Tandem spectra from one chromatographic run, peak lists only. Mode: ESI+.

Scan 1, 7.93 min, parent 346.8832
329.180:0.67; 328.163:0.25; 327.183:1.00; 317.153:0.10;
311.123:0.12; 310.137:0.11; 301.261:0.17; 285.195:0.16;
273.069:0.12; 259.149:0.11; 255.216:0.13; 235.107:0.11;
219.112:0.12; 217.085:0.17; 215.069:0.11; 209.104:0.13;
205.039:0.11; 191.189:0.16; 189.177:0.25; 187.175:0.11;
179.104:0.11; 177.183:0.71; 169.081:0.11; 163.090:0.10;
161.136:0.12; 151.057:0.10; 135.114:0.15; 121.157:0.13

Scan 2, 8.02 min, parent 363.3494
347.248:0.04; 346.239:0.18; 345.193:1.00; 344.167:0.06;
343.241:0.09; 327.241:0.15; 325.164:0.02; 319.194:0.04;
318.230:0.02; 309.105:0.03; 303.080:0.03; 301.239:0.05;
221.063:0.03; 211.096:0.03; 209.022:0.02; 203.183:0.03;
195.107:0.02; 193.056:0.02; 177.108:0.04; 173.189:0.02;
163.088:0.02; 151.199:0.03

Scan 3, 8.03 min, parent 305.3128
288.222:0.11; 287.196:0.69; 269.174:0.07; 259.196:0.07;
249.124:0.12; 235.176:0.20; 232.175:0.15; 231.205:1.00;
221.136:0.09; 217.179:0.06; 209.135:0.05; 207.113:0.05;
203.197:0.05; 195.160:0.08; 193.191:0.04; 191.161:0.11;
189.212:0.05; 181.104:0.07; 178.133:0.05; 177.136:0.57;
175.190:0.22; 161.152:0.10; 153.112:0.05; 149.186:0.08;
147.148:0.05; 135.165:0.15; 121.153:0.19; 113.094:0.04

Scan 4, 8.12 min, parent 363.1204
361.242:0.05; 346.237:0.23; 345.197:1.00; 344.262:0.07;
343.150:0.31; 327.162:0.05; 325.055:0.02; 319.169:0.07;
318.191:0.03; 317.203:0.14; 302.122:0.03; 301.212:0.29;
275.140:0.04; 259.167:0.04; 247.035:0.04; 243.168:0.02;
237.187:0.02; 235.188:0.03; 233.109:0.03; 219.169:0.03;
211.179:0.02; 193.023:0.03; 188.836:0.04; 179.094:0.14;
177.136:0.02; 169.134:0.04; 155.074:0.03; 137.152:0.02

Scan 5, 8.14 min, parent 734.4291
717.288:0.56; 716.320:1.00; 715.271:0.25; 714.304:0.34;
699.303:0.09; 698.153:0.06; 697.953:0.03; 696.393:0.04;
691.262:0.05; 690.364:0.09; 690.080:0.04; 673.246:0.03;
435.095:0.03; 397.161:0.03; 396.159:0.07; 395.136:0.39;
394.147:0.09; 393.138:0.16; 379.130:0.06; 378.124:0.26;
377.115:0.22; 376.106:0.21; 358.164:0.03; 351.073:0.04;
348.086:0.03; 332.159:0.12; 330.130:0.05; 311.223:0.03

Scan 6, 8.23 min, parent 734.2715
717.292:0.72; 716.299:0.96; 715.263:1.00; 714.252:0.95;
700.296:0.13; 698.270:0.26; 697.297:0.18; 697.007:0.13;
696.225:0.21; 690.214:0.21; 689.229:0.25; 688.302:0.22;
646.204:0.35; 437.094:0.19; 435.116:0.18; 423.193:0.32;
421.131:0.18; 420.173:0.33; 419.161:0.15; 397.127:0.15;
395.129:0.46; 393.121:0.22; 391.231:0.18; 378.141:0.19;
377.185:0.16; 367.042:0.16; 366.315:0.23; 353.045:0.13

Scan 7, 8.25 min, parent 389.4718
373.248:0.04; 372.210:0.17; 371.228:1.00; 369.277:0.03;
361.265:0.07; 360.315:0.07; 359.230:0.20; 353.276:0.03;
345.148:0.04; 327.182:0.03; 303.172:0.03; 287.151:0.03;
275.193:0.04

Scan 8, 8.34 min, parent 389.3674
387.206:0.05; 373.094:0.06; 372.257:0.21; 371.218:1.00;
370.220:0.09; 369.204:0.43; 361.259:0.07; 360.226:0.08;
359.246:0.30; 357.206:0.16; 353.229:0.15; 345.217:0.12;
343.211:0.18; 329.158:0.07; 327.236:0.05; 319.087:0.05;
289.159:0.07; 275.190:0.07; 273.152:0.12; 259.154:0.04;
238.990:0.06; 232.987:0.04; 221.241:0.06; 218.992:0.06;
205.107:0.20; 189.114:0.06; 177.115:0.05; 137.179:0.05

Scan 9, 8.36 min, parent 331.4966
313.218:1.00; 312.116:0.37; 295.173:0.26; 285.209:0.27;
284.255:0.37; 271.214:0.34; 261.132:0.55; 249.053:0.23;
235.186:0.32; 229.135:0.41; 225.194:0.97; 207.041:0.32;
205.139:0.29; 203.129:0.23; 195.078:0.37; 191.121:0.37;
189.189:0.26; 187.098:0.37; 183.127:0.28; 177.152:0.39;
175.205:0.33; 173.132:0.22; 163.158:0.21; 161.018:0.25;
159.079:0.26; 149.163:0.31; 137.181:0.42; 133.109:0.23

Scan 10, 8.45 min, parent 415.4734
399.230:0.03; 397.999:0.03; 397.099:0.14; 339.142:0.02;
295.992:0.04; 295.043:0.38; 279.064:0.03; 277.050:0.08;
259.181:0.03; 246.997:0.04; 151.026:0.04; 145.086:0.03;
133.093:0.15; 127.079:0.04; 120.112:0.12; 119.133:1.00;
117.111:0.04

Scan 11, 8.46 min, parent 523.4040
513.972:0.06; 506.300:0.44; 505.284:1.00; 504.311:0.48;
503.325:0.11; 487.295:0.18; 486.258:0.08; 479.340:0.16;
478.322:0.11; 462.261:0.07; 461.278:0.06; 421.351:0.07;
419.209:0.05; 393.212:0.05; 368.324:0.08; 367.301:0.18;
351.239:0.06; 349.155:0.13; 327.237:0.07; 313.172:0.05;
273.032:0.05; 237.193:0.05; 226.137:0.05; 209.123:0.05;
199.196:0.05; 197.137:0.07; 185.122:0.06; 170.072:0.05

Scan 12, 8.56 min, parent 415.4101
406.720:0.03; 398.187:0.09; 397.162:0.27; 395.217:0.02;
372.193:0.02; 357.108:0.06; 315.181:0.06; 295.064:0.37;
279.022:0.10; 277.053:0.10; 259.012:0.05; 251.186:0.03;
247.127:0.05; 133.100:0.20; 127.060:0.06; 120.134:0.04;
119.128:1.00; 117.133:0.03

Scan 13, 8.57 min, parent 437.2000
420.257:0.13; 419.229:0.66; 418.253:0.39; 417.247:1.00;
401.249:0.11; 400.154:0.10; 399.274:0.27; 391.186:0.11;
383.220:0.08; 373.193:0.08; 350.033:0.09; 349.189:0.06;
323.143:0.15; 309.028:0.08; 307.085:0.07; 306.181:0.05;
305.192:0.10; 304.072:0.11; 303.075:0.22; 293.132:0.07;
289.260:0.08; 281.135:0.06; 279.138:0.10; 265.116:0.07;
252.115:0.09; 247.186:0.05; 235.108:0.06; 169.077:0.05

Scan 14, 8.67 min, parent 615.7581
599.348:0.64; 598.329:0.26; 597.306:1.00; 581.328:0.08;
580.208:0.05; 579.249:0.10; 555.331:0.18; 553.323:0.10;
537.359:0.11; 536.293:0.14; 535.331:0.43; 530.446:0.05;
529.345:0.69; 527.268:0.13; 517.320:0.07; 511.342:0.10;
510.354:0.18; 509.362:0.64; 491.350:0.14; 461.320:0.15;
441.294:0.14; 371.122:0.04; 352.147:0.10; 351.175:0.59;
333.166:0.07; 295.090:0.04; 267.101:0.10; 251.110:0.05

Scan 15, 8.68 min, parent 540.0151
523.298:1.00; 522.332:0.24; 521.307:0.78; 505.320:0.28;
504.323:0.10; 503.322:0.21; 497.347:0.04; 487.307:0.06;
485.336:0.06; 451.355:0.04; 411.210:0.04; 385.233:0.05;
383.269:0.11; 375.282:0.04; 369.263:0.06; 367.257:0.12;
366.290:0.04; 365.288:0.17; 347.206:0.04; 323.150:0.04;
315.193:0.05; 313.299:0.07; 299.268:0.06; 295.248:0.05;
285.210:0.04; 251.175:0.04; 215.180:0.04; 201.143:0.04

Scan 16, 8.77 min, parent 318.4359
301.193:0.19; 300.263:1.00; 283.295:0.17; 282.298:0.51;
270.302:0.03; 265.234:0.09; 264.250:0.05

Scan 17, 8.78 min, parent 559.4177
543.210:0.04; 542.270:0.22; 541.313:1.00; 540.788:0.03;
540.254:0.07; 524.260:0.06; 523.281:0.31; 522.208:0.03;
513.332:0.03; 506.461:0.02; 505.287:0.12; 487.281:0.04;
461.397:0.02; 396.396:0.02; 387.133:0.03; 365.186:0.03;
359.262:0.04; 343.291:0.03; 341.251:0.03; 331.202:0.05;
317.294:0.04; 315.272:0.07; 297.145:0.03; 274.091:0.02;
273.258:0.04; 269.137:0.02; 249.246:0.03; 203.056:0.03

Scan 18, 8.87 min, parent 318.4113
301.258:0.17; 300.262:1.00; 299.121:0.05; 283.249:0.08;
282.270:0.45; 270.340:0.03; 265.248:0.04; 264.227:0.03;
261.231:0.03; 253.211:0.03; 252.273:0.04; 229.168:0.05;
155.147:0.02; 137.124:0.03

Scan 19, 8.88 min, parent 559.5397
542.296:0.34; 541.297:1.00; 540.768:0.03; 540.307:0.08;
524.323:0.10; 523.288:0.35; 522.492:0.02; 506.383:0.02;
505.293:0.07; 487.343:0.03; 447.231:0.02; 427.306:0.03;
412.180:0.03; 411.303:0.02; 393.247:0.04; 385.266:0.03;
377.399:0.03; 369.243:0.07; 351.354:0.02; 347.143:0.03;
307.077:0.04; 303.238:0.02; 300.250:0.02; 289.203:0.02;
287.239:0.02; 265.163:0.02; 249.189:0.02; 213.143:0.02

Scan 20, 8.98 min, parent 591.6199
575.332:0.05; 574.261:0.37; 573.307:1.00; 556.318:0.06;
555.296:0.23; 543.292:0.06; 537.338:0.03; 531.333:0.05;
530.341:0.07; 529.348:0.20; 512.391:0.03; 511.364:0.08;
493.429:0.04; 468.291:0.03; 467.323:0.09; 442.363:0.04;
441.334:0.16; 423.329:0.05; 373.348:0.03; 326.167:0.04;
325.158:0.30; 308.196:0.03; 307.117:0.12; 295.125:0.02;
241.119:0.03; 240.142:0.06; 223.059:0.03; 222.084:0.03

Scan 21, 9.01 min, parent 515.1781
498.317:0.30; 497.300:1.00; 480.272:0.06; 479.297:0.20;
462.325:0.02; 461.344:0.05; 427.309:0.02; 409.294:0.03;
385.241:0.03; 383.306:0.03; 367.255:0.03; 357.246:0.03;
343.235:0.02; 339.176:0.02; 325.125:0.03; 321.198:0.03;
317.265:0.03; 315.263:0.04; 313.256:0.03; 307.119:0.02;
297.221:0.03; 249.159:0.03

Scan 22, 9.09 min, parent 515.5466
499.269:0.06; 498.266:0.37; 497.325:1.00; 496.238:0.04;
480.351:0.06; 479.279:0.26; 471.257:0.03; 462.254:0.05;
461.371:0.04; 455.211:0.02; 453.360:0.02; 437.243:0.03;
409.224:0.03; 405.201:0.03; 385.271:0.04; 367.212:0.03;
361.221:0.02; 357.304:0.04; 349.216:0.05; 339.322:0.03;
325.262:0.05; 321.167:0.03; 315.248:0.05; 297.218:0.04;
295.102:0.03; 283.253:0.02; 257.177:0.03; 239.127:0.02

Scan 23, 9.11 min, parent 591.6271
575.195:0.06; 574.303:0.33; 573.310:1.00; 572.261:0.07;
556.269:0.13; 555.318:0.29; 538.230:0.06; 532.234:0.10;
530.332:0.07; 529.289:0.19; 511.256:0.05; 485.358:0.04;
475.402:0.04; 471.244:0.04; 468.318:0.05; 467.265:0.10;
449.342:0.05; 442.304:0.10; 441.287:0.24; 423.302:0.04;
400.366:0.04; 373.244:0.05; 355.339:0.04; 325.158:0.31;
308.092:0.04; 307.206:0.10; 249.184:0.05; 239.998:0.04

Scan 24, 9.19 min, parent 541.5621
525.247:0.04; 524.289:0.42; 523.330:1.00; 522.966:0.08;
522.280:0.03; 506.326:0.10; 505.325:0.28; 497.336:0.03;
487.279:0.06; 435.376:0.06; 401.284:0.03; 387.211:0.04;
386.233:0.05; 385.277:0.26; 383.341:0.04; 375.242:0.04;
368.165:0.04; 367.261:0.10; 365.240:0.03; 351.268:0.04;
349.254:0.04; 326.124:0.03; 315.255:0.07; 281.190:0.03;
250.215:0.03; 249.193:0.11; 247.086:0.03; 237.147:0.04

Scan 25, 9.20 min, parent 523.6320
507.367:0.05; 506.286:0.44; 505.301:1.00; 488.279:0.06;
487.280:0.14; 479.346:0.11; 469.328:0.05; 464.361:0.04;
463.292:0.07; 461.303:0.06; 435.280:0.07; 403.255:0.05;
394.211:0.06; 393.217:0.16; 383.204:0.04; 369.215:0.04;
367.258:0.21; 365.309:0.07; 351.172:0.04; 349.292:0.04;
347.235:0.04; 295.162:0.06; 283.232:0.04; 269.154:0.04;
249.231:0.10; 237.103:0.05; 197.146:0.09; 159.172:0.04

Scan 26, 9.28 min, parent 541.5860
525.312:0.04; 524.349:0.33; 523.294:1.00; 506.291:0.11;
505.308:0.25; 497.343:0.04; 487.308:0.08; 481.371:0.03;
479.296:0.05; 463.303:0.03; 461.378:0.03; 453.417:0.03;
436.391:0.03; 395.379:0.03; 385.289:0.12; 383.246:0.03;
369.175:0.04; 368.304:0.03; 367.257:0.12; 365.282:0.04;
349.190:0.03; 329.203:0.03; 315.206:0.04; 297.252:0.04;
263.195:0.03; 257.171:0.03; 249.150:0.07; 247.142:0.03

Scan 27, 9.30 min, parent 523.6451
506.290:0.38; 505.313:1.00; 495.340:0.05; 488.305:0.08;
487.291:0.22; 479.331:0.07; 463.263:0.08; 461.379:0.09;
436.424:0.07; 435.391:0.10; 411.231:0.08; 403.292:0.09;
394.203:0.05; 393.234:0.17; 383.232:0.09; 378.348:0.04;
377.310:0.10; 375.262:0.06; 369.239:0.07; 368.288:0.04;
367.236:0.09; 365.218:0.06; 351.264:0.07; 349.266:0.06;
333.170:0.05; 297.267:0.04; 273.195:0.07; 249.219:0.10

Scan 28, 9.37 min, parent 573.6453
555.292:0.08; 525.192:0.02; 512.343:0.03; 511.310:0.17;
493.338:0.04; 485.310:0.20; 467.250:0.05; 309.170:0.03;
308.119:0.17; 307.106:1.00; 251.036:0.06; 223.094:0.09;
222.060:0.06; 219.142:0.02; 205.102:0.02

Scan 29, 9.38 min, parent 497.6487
481.309:0.05; 480.306:0.35; 479.320:1.00; 462.320:0.04;
461.230:0.14; 453.230:0.03; 443.253:0.03; 435.384:0.04;
419.256:0.04; 409.166:0.04; 385.209:0.07; 381.186:0.03;
367.223:0.14; 357.242:0.03; 355.278:0.03; 349.210:0.06;
339.183:0.04; 315.282:0.05; 307.183:0.04; 299.209:0.04;
297.199:0.06; 295.127:0.03; 265.094:0.03; 255.083:0.03;
249.182:0.16; 247.115:0.06; 231.131:0.04; 185.151:0.03

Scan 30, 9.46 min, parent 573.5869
556.332:0.08; 555.344:0.13; 513.323:0.05; 512.323:0.21;
511.330:0.58; 494.325:0.04; 493.304:0.11; 486.386:0.07;
485.372:0.13; 484.213:0.03; 468.301:0.04; 467.323:0.15;
443.314:0.03; 321.081:0.03; 308.099:0.14; 307.133:1.00;
289.120:0.02; 251.078:0.09; 223.106:0.12; 222.086:0.05;
219.228:0.04

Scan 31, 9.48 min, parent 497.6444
481.283:0.04; 480.300:0.31; 479.299:1.00; 469.353:0.04;
462.263:0.06; 461.298:0.18; 453.371:0.03; 438.313:0.04;
437.325:0.03; 435.360:0.05; 409.326:0.07; 385.205:0.06;
377.300:0.04; 369.270:0.04; 367.221:0.13; 349.240:0.06;
341.232:0.05; 339.239:0.04; 325.157:0.06; 315.205:0.03;
307.200:0.04; 305.198:0.03; 299.255:0.04; 249.201:0.16;
247.211:0.05; 237.119:0.03; 231.185:0.05; 209.105:0.04

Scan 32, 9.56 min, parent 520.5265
504.307:0.04; 503.284:0.37; 502.294:1.00; 500.359:0.04;
184.059:0.29

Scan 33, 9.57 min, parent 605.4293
595.399:0.04; 594.584:0.03; 589.196:0.03; 588.300:0.03;
588.091:0.05; 587.245:0.14; 586.231:0.02; 585.968:0.04;
585.589:0.03; 573.264:0.03; 569.214:0.02; 568.324:0.03;
567.858:0.04; 558.297:0.03; 557.236:0.06; 544.282:0.04;
531.278:0.10; 509.324:0.04; 441.378:0.05; 368.960:0.02;
340.156:0.17; 339.135:1.00; 338.222:0.05; 283.078:0.04;
255.111:0.09; 254.061:0.05; 239.107:0.02; 237.089:0.03

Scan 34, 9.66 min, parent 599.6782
581.378:0.03; 539.382:0.03; 538.340:0.15; 537.296:0.39;
519.402:0.03; 513.340:0.08; 512.340:0.43; 511.358:1.00;
493.210:0.02; 444.273:0.06; 443.302:0.24; 334.169:0.03;
333.145:0.16; 245.164:0.04

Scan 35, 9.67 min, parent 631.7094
615.192:0.08; 614.342:0.19; 613.223:0.31; 612.086:0.09;
597.218:0.04; 595.407:0.04; 595.199:0.04; 557.273:0.05;
551.357:0.10; 533.301:0.03; 526.383:0.13; 525.341:0.17;
519.395:0.03; 511.364:0.04; 507.394:0.04; 458.293:0.03;
443.280:0.10; 379.134:0.20; 366.989:0.03; 366.154:0.19;
365.165:1.00; 362.137:0.07; 347.094:0.04; 316.952:0.04;
291.117:0.03; 282.110:0.03; 281.104:0.10; 279.991:0.04

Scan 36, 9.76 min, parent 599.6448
583.300:0.07; 582.385:0.06; 581.223:0.05; 539.297:0.02;
538.344:0.14; 537.305:0.29; 536.331:0.05; 513.353:0.08;
512.334:0.28; 511.331:1.00; 510.372:0.24; 509.358:0.04;
493.385:0.04; 444.339:0.05; 443.287:0.18; 442.286:0.03;
441.321:0.04; 335.207:0.06; 333.162:0.16; 332.176:0.03

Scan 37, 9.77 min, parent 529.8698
513.333:0.04; 511.237:0.02; 468.332:0.09; 467.344:0.31;
443.274:0.07; 442.317:0.33; 441.328:1.00; 373.245:0.06;
289.204:0.03

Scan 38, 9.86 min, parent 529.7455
513.285:0.11; 512.277:0.03; 511.295:0.15; 510.335:0.07;
494.259:0.02; 468.293:0.08; 467.325:0.30; 443.311:0.08;
442.304:0.30; 441.324:1.00; 440.303:0.05; 373.252:0.06;
289.175:0.03; 265.212:0.03; 263.087:0.03

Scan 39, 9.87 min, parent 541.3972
525.138:0.06; 524.301:0.30; 523.291:1.00; 522.195:0.07;
506.266:0.11; 505.309:0.20; 504.345:0.04; 487.382:0.05;
481.257:0.09; 479.363:0.05; 463.299:0.04; 461.338:0.07;
411.189:0.04; 393.232:0.04; 385.141:0.06; 367.290:0.06;
341.176:0.05; 323.261:0.04; 313.319:0.04; 297.146:0.04;
291.164:0.05; 275.116:0.04; 273.248:0.07; 263.116:0.04;
229.177:0.05; 211.077:0.04; 203.137:0.05; 173.153:0.04

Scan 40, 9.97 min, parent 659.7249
643.264:0.05; 642.315:0.33; 641.339:1.00; 623.349:0.07;
600.319:0.09; 599.258:0.21; 597.271:0.12; 582.264:0.09;
581.285:0.43; 580.370:0.22; 579.313:0.85; 563.350:0.08;
555.339:0.06; 554.359:0.33; 553.337:0.88; 519.318:0.09;
501.269:0.05; 493.362:0.12; 486.321:0.09; 485.304:0.20;
475.343:0.09; 352.155:0.05; 351.132:0.36; 334.223:0.06;
333.191:0.11; 331.252:0.07; 271.167:0.06; 245.152:0.06

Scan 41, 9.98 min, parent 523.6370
507.340:0.06; 506.280:0.34; 505.300:1.00; 488.286:0.06;
487.316:0.14; 480.234:0.05; 479.325:0.20; 461.343:0.05;
435.281:0.04; 393.262:0.08; 383.185:0.08; 377.211:0.04;
368.286:0.11; 367.283:0.53; 365.228:0.06; 351.281:0.05;
349.207:0.08; 339.248:0.05; 323.253:0.08; 287.164:0.04;
275.063:0.04; 271.239:0.05; 237.121:0.04; 227.091:0.04;
209.107:0.05; 185.132:0.04; 183.117:0.04; 157.149:0.04

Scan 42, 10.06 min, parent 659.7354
643.293:0.12; 642.284:0.42; 641.293:1.00; 640.350:0.10;
623.248:0.11; 600.301:0.07; 599.317:0.40; 597.351:0.13;
582.274:0.12; 581.278:0.36; 580.298:0.33; 579.328:0.76;
571.342:0.19; 563.336:0.05; 555.345:0.10; 554.362:0.29;
553.345:0.92; 519.303:0.09; 493.401:0.07; 486.331:0.17;
485.315:0.32; 475.264:0.07; 415.311:0.08; 352.204:0.05;
351.169:0.34; 333.146:0.17; 331.189:0.07; 245.144:0.07

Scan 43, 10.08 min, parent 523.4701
507.288:0.04; 506.308:0.15; 505.281:0.58; 504.317:0.89;
503.302:0.07; 487.304:0.08; 471.393:0.03; 368.229:0.05;
367.268:0.09; 349.106:0.03; 249.204:0.03; 235.125:0.02;
185.081:0.06; 184.051:1.00; 161.137:0.03

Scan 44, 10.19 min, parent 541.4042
525.355:0.04; 524.328:0.40; 523.309:1.00; 522.271:0.05;
506.241:0.11; 505.321:0.38; 498.299:0.04; 487.241:0.05;
481.343:0.06; 480.292:0.11; 455.285:0.05; 389.268:0.03;
385.199:0.09; 383.239:0.06; 368.332:0.04; 367.303:0.06;
363.241:0.04; 349.172:0.04; 342.266:0.12; 341.258:0.43;
323.257:0.15; 321.004:0.03; 315.285:0.06; 313.151:0.04;
287.066:0.04; 283.245:0.03; 273.255:0.04; 263.111:0.04

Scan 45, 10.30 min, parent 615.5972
599.316:0.30; 598.292:0.15; 597.265:0.33; 596.280:0.05;
596.096:0.08; 557.354:0.19; 556.238:0.28; 555.320:0.98;
554.276:0.10; 553.347:0.16; 546.234:0.04; 537.268:0.16;
535.307:0.04; 529.137:0.04; 528.392:0.06; 527.322:0.15;
511.271:0.07; 509.479:0.06; 449.116:0.06; 443.264:0.07;
429.791:0.05; 351.201:0.05; 335.156:0.25; 331.151:0.09;
308.099:0.18; 307.106:1.00; 283.088:0.04; 223.049:0.05

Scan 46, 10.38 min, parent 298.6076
280.055:0.54; 279.744:0.14; 279.272:0.27; 269.292:0.04;
254.960:0.60; 242.084:0.11; 237.084:0.39; 228.210:1.00;
199.866:0.25; 199.209:0.39; 189.177:0.15; 174.990:0.53;
174.208:0.21; 159.147:0.24; 150.989:0.24

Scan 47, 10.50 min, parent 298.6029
281.103:0.03; 280.233:0.20; 279.842:0.03; 279.202:1.00;
262.077:0.03; 261.168:0.11; 243.177:0.02; 241.303:0.06;
237.115:0.03; 233.272:0.02; 209.115:0.02; 201.147:0.02;
182.053:0.03; 180.990:0.02; 180.044:0.12

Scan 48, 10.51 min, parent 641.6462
623.318:0.02; 581.318:0.07; 580.367:0.07; 579.348:0.19;
555.357:0.11; 554.343:0.29; 553.323:1.00; 493.336:0.05;
487.292:0.02; 486.243:0.04; 485.286:0.22; 333.138:0.06;
331.187:0.03; 245.152:0.03

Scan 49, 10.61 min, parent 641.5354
639.309:0.06; 625.286:0.09; 624.350:0.07; 623.264:0.12;
622.224:0.13; 611.339:0.03; 605.322:0.04; 583.292:0.03;
581.253:0.05; 580.327:0.13; 579.290:0.19; 569.263:0.04;
564.206:0.04; 555.279:0.22; 554.365:0.32; 553.362:1.00;
552.268:0.10; 494.325:0.03; 493.289:0.06; 486.327:0.06;
485.316:0.23; 480.259:0.04; 442.147:0.03; 393.157:0.03;
345.158:0.03; 337.146:0.03; 335.137:0.04; 333.111:0.10

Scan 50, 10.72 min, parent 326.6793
308.385:0.02; 307.102:0.03; 297.344:0.09; 296.342:0.15;
270.174:0.02; 213.142:0.03; 186.199:1.00; 184.096:0.02;
159.140:0.02

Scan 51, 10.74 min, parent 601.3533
585.302:0.04; 584.244:0.05; 583.240:0.13; 582.359:0.04;
581.286:0.03; 565.297:0.04; 540.422:0.02; 513.345:0.08;
512.248:0.09; 511.418:0.05; 495.376:0.06; 478.361:0.02;
444.273:0.03; 443.349:0.03; 415.187:0.03; 401.214:0.08;
353.165:0.04; 352.123:0.16; 351.132:1.00; 343.168:0.02;
335.070:0.03; 333.157:0.07; 324.254:0.02; 323.103:0.08;
295.031:0.06; 250.995:0.03; 223.085:0.12

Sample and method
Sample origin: Fungi
Mass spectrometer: amaZon X
Preparation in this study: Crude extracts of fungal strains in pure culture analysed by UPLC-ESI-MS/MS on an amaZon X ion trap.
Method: UPLC-ESI-MS/MS, amaZon X
Material: crude extract of pure fungal culture
Setting: root endosphere isolate
Project: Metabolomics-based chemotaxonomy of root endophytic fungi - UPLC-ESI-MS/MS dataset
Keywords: Endophytes, Fungi
MassIVE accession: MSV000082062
